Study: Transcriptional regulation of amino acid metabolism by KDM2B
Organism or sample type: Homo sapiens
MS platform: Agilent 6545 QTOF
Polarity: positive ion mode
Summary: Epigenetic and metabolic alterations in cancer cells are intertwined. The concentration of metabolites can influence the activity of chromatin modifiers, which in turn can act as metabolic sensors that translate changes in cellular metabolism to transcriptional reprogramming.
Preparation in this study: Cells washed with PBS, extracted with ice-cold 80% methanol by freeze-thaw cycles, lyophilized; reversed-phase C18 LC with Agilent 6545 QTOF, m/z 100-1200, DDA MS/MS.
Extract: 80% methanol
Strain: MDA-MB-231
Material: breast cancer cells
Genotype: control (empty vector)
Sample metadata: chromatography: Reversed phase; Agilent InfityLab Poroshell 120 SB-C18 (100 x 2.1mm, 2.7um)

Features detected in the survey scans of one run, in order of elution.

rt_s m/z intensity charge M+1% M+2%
795 331.001 2.4e5 - - -
795 287.221 1.9e5 - - -
796 327.008 8.9e5 1 11 81
796 289.248 5.9e5 - - -
796 194.117 3.9e5 - - -
796 225.060 2.4e5 - - -
796 177.138 2.3e5 - - -
797 350.101 4.0e5 1 19 -
797 442.206 3.6e5 1 24 -
797 245.193 2.6e5 - - -
797 320.206 2.0e5 - - -
797 227.211 2.0e5 - - -
797 262.201 1.9e5 - - -
797 165.127 5.8e5 - - -
797 258.100 3.2e5 - - -
798 206.190 1.7e5 - - -
798 313.179 1.7e5 - - -
799 224.062 3.3e5 - - -
799 348.274 2.8e5 - - -
799 213.148 2.5e5 - - -
799 246.169 3.2e5 - - -
799 274.201 2.1e5 - - -
799 193.158 1.7e5 - - -
799 355.174 1.7e5 - - -
800 229.143 2.4e5 - - -
801 237.079 2.9e5 - - -
801 167.106 2.4e5 - - -
801 264.105 2.0e5 - - -
802 427.267 5.1e5 2 46 -
803 464.372 3.2e5 - - -
803 219.174 2.4e5 - - -
803 853.527 1.9e5 1 60 -
804 153.127 5.3e5 1 11 -
804 188.164 3.0e5 - - -
804 713.451 2.9e5 2 83 -
804 172.988 2.6e5 - - -
804 841.482 4.5e5 1 43 40
805 116.143 4.4e5 - - -
805 242.211 3.4e5 - - -
805 475.969 2.4e5 3 82 -
